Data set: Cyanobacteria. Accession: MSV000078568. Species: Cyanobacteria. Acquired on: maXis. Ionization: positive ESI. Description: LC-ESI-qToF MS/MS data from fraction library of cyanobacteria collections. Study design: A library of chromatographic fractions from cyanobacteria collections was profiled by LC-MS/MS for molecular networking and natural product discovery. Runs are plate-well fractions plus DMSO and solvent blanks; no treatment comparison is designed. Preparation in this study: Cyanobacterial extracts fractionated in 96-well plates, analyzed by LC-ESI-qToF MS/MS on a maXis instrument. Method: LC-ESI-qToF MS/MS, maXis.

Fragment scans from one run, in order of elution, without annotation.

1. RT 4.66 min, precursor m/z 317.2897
m/z	height
101.0015	260
162.9758	233
198.1077	228
205.0797	215
209.0520	224
234.0752	220
237.1855	242
239.1976	896
240.9839	663
241.9945	220
270.0883	237
276.0164	220
279.1292	233
283.1828	224
299.1988	861
300.1932	394
315.1908	524
315.2231	999

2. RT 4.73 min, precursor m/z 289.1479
m/z	height
253.0963	999
254.0976	100
255.0924	173

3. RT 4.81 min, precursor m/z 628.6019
m/z	height
120.0775	341
136.0617	367
152.0343	373
166.0837	322
170.0795	727
179.1151	348
218.1012	303
230.9893	310
235.0654	335
266.1816	531
291.0648	462
333.1916	322
342.1251	297
347.1711	329
533.6876	303
571.2701	335
626.3534	303
626.4302	999

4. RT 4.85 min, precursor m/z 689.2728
m/z	height
264.0284	441
266.0272	173
410.0783	999
411.0869	250
412.0773	349
413.0820	178
452.0925	241
537.0902	155
600.2554	221
607.1313	297
609.1240	151
644.4024	376
645.3993	153
651.1252	673
652.1273	232
653.1205	340
654.1210	234
687.1002	932

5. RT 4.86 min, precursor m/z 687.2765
m/z	height
264.0279	783
265.0358	226
280.0405	149
352.0334	176
382.2451	139
409.0995	176
410.0807	999
411.0816	263
412.0769	439
452.0966	211
452.1601	149
607.1346	191
608.1443	178
644.4026	493
645.4046	238
651.1200	625
652.1237	156
653.1188	424

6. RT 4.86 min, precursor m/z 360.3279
m/z	height
93.0923	429
105.0653	401
117.0681	464
153.0615	352
176.0737	380
230.1192	443
243.1322	359
247.1322	380
250.1777	956
274.1661	380
315.1605	380
320.6701	436
322.7031	999
323.2055	591
323.7093	696
342.1877	366
343.1601	422
354.4155	471

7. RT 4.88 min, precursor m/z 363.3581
m/z	height
221.1177	63
222.1813	69
250.1789	999
251.1842	135
253.0954	82
279.1589	59
289.0745	218
314.7297	63
321.1442	59
322.7059	339
323.2039	220
323.7023	106
330.2071	77
341.1827	60
360.2349	185
361.2008	83
361.2371	399
361.7879	63

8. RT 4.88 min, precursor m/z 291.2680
m/z	height
142.1251	151
148.0882	164
158.1145	183
160.1293	213
193.0531	154
226.1492	147
230.9530	314
239.1095	160
245.1998	210
249.1794	275
253.0946	999
253.1846	147
254.0998	350
255.0904	363
273.1839	151
280.7102	164
289.0700	311
289.1112	160

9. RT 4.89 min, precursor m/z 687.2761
m/z	height
264.0283	903
265.0323	136
366.0889	253
408.1006	188
410.0771	999
411.0820	161
412.0775	414
412.1268	150
413.0782	178
452.0915	228
545.3387	169
607.1328	353
628.4396	150
644.4045	591
651.1204	734
652.1236	376
653.1115	280
654.1254	182

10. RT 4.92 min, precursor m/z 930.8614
m/z	height
184.0783	112
309.2089	100
316.1613	103
322.7080	330
323.2099	162
625.4311	138
625.9354	133
626.4286	179
628.4417	861
628.9512	100
629.4382	382
644.4061	999
645.4114	415
646.4086	153
648.4413	131
649.3227	123
651.1179	100
788.4880	107

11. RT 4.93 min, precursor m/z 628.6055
m/z	height
322.7050	576
323.2076	301
379.2665	608
625.4340	999
625.9339	882
626.4326	562

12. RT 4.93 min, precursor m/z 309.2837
m/z	height
121.0624	492
147.1190	53
149.0936	58
165.0898	95
194.1276	294
195.1321	96
209.1128	75
223.1257	162
233.9454	52
235.1302	999
236.1309	184
242.1748	52
249.1544	71
250.2117	71
268.2247	59
291.1917	132
292.1969	108
307.2006	81

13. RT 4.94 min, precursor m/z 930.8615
m/z	height
312.1093	59
322.7066	106
323.2037	62
357.1477	62
372.3131	61
625.4340	111
625.9341	131
626.4641	83
626.9343	63
628.4371	440
629.4432	131
644.4064	999
645.4072	384
646.4078	84
650.4177	67
668.8773	55
689.0764	60
875.7124	67

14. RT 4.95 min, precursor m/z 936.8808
m/z	height
137.0594	50
176.0475	59
251.2061	49
313.1718	58
330.6958	51
406.1192	51
489.6710	55
556.2993	50
628.4415	999
629.4438	474
630.4453	177
636.2980	49
644.4123	64
645.4101	121
646.4179	49
648.3981	85
650.4150	256
873.4763	54

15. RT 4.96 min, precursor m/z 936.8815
m/z	height
231.1073	69
257.1155	68
312.1302	59
325.2077	60
369.1484	59
410.0701	59
421.1506	91
551.2840	63
566.1315	68
628.4399	999
629.4451	314
630.4463	104
631.4544	67
645.4028	75
646.4080	60
650.4313	82
655.3541	109
669.4172	60

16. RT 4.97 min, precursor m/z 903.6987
m/z	height
228.0954	150
245.1379	167
258.1129	203
326.1886	153
331.1853	533
332.1864	305
379.0038	147
495.2873	153
525.2773	161
611.3729	172
617.3925	319
619.3864	225
628.4477	236
714.6780	142
839.4689	999
840.4665	522
841.4842	269
901.5075	144

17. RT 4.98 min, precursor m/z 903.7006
m/z	height
245.1001	78
257.1121	66
308.1669	87
313.1761	112
325.1682	98
331.1852	336
332.1821	84
442.2112	81
615.3814	86
617.4011	177
618.4028	61
628.4312	78
712.3689	66
754.4062	69
839.4658	999
840.4687	262
841.4797	103
901.4770	72

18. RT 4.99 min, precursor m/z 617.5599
m/z	height
145.0242	131
179.1178	89
201.0550	92
235.1234	117
257.1119	340
258.1130	173
261.1030	96
307.1548	98
313.1700	160
325.1682	84
331.1853	999
331.2436	103
332.1891	122
333.2019	436
385.2346	87
436.1920	98
442.7491	92
615.4039	131

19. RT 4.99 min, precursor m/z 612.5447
m/z	height
168.0855	130
195.0293	134
209.0837	326
211.0644	383
239.0942	594
248.1091	132
257.1052	711
275.1138	511
307.1547	830
308.1563	185
322.7029	130
323.1512	158
323.2106	143
325.1667	999
329.1577	163
331.1806	293
343.1768	469
411.2208	156

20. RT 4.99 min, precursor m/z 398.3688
m/z	height
101.0079	463
131.0491	398
137.1291	509
199.0259	518
201.0465	407
205.0128	407
229.0700	416
239.0911	453
243.1105	490
245.0939	481
257.1059	999
259.1518	435
285.1179	407
321.1026	481
322.7115	537
323.0332	416
323.0907	611
362.2990	463

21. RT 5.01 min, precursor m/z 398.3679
m/z	height
117.0939	854
195.0824	763
203.0914	817
225.0195	726
227.0986	835
271.1654	745
285.1137	817
296.2852	817
298.3061	799
315.1781	690
315.7188	817
320.0503	890
320.2005	835
321.0958	944
321.2118	708
325.7136	763
353.1879	872
361.2279	999

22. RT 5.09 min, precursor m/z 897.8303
m/z	height
211.0646	180
229.0750	213
247.0831	112
307.1548	513
308.1582	71
325.1675	252
326.1696	109
341.1597	76
343.1825	187
383.1738	233
479.2701	372
480.2704	94
611.3838	999
612.3821	404
615.3519	76
616.3597	84
839.4686	515
840.4708	149

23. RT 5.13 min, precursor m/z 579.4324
m/z	height
95.0899	110
135.0424	96
149.0899	159
193.0891	106
198.1287	104
205.2009	102
207.0954	165
233.1870	110
264.0499	104
291.1906	999
292.1960	379
309.1996	104
310.2014	145
345.1719	104
353.2664	210
354.1646	110
481.1136	108
577.4291	102

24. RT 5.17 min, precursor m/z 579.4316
m/z	height
136.1220	79
163.0767	87
185.1216	77
207.0943	233
208.0926	94
251.2010	96
270.2156	80
275.1982	209
291.1916	999
292.1944	211
293.2035	175
309.2010	368
310.2059	231
315.1887	126
337.2733	79
366.6902	121
393.2781	87
498.2360	85

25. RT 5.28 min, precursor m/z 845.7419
m/z	height
229.1604	861
257.0039	723
279.1224	740
323.2766	809
369.0452	999
369.1828	689
430.9222	861
442.9838	689
460.1752	758
464.8523	826
493.2039	706
510.2823	706
579.2737	706
580.2941	723
596.7830	758
606.8235	947
798.7398	689
842.5896	706

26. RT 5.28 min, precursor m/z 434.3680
m/z	height
167.0133	445
177.1129	390
199.1243	367
229.0731	343
265.1360	367
267.1175	414
305.1635	343
327.1195	398
330.1892	336
330.6847	429
339.2020	359
378.2218	406
392.1546	609
415.2131	359
424.7325	460
431.2610	414
431.7467	398
432.2156	999

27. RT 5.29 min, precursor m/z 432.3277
m/z	height
150.8614	999
168.1080	909
183.0296	745
189.0352	872
189.1026	799
246.1137	963
259.0558	818
271.0276	909
274.0002	708
323.1800	781
323.2229	745
331.1589	745
369.1336	727
370.1507	745
395.2222	818
414.1965	727
415.0654	999
417.8021	890

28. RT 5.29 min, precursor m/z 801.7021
m/z	height
203.0575	734
229.0641	775
254.0491	815
369.1484	795
377.9664	856
378.9961	978
387.1430	999
392.2256	754
414.1255	836
414.7979	978
431.3189	714
515.1842	754
515.2520	714
551.2981	714
628.4271	815
629.3502	836
648.4410	958
711.8511	754

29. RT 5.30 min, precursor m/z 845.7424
m/z	height
215.1433	697
227.1405	631
228.0260	618
270.1370	999
277.2139	671
318.8766	605
373.1614	592
470.1132	592
516.9646	631
526.1481	605
549.1599	605
580.2695	684
586.2956	605
632.3630	605
676.2499	749
731.4344	592
735.2331	815
841.5636	631

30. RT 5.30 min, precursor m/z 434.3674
m/z	height
133.0818	584
145.0529	610
177.1127	999
181.0803	636
202.0435	856
204.9785	752
218.0393	597
230.0013	597
235.1171	584
267.1075	597
291.0615	597
293.3676	597
373.1614	610
397.0910	649
411.1583	597
412.0464	610
417.2122	636
432.2492	986
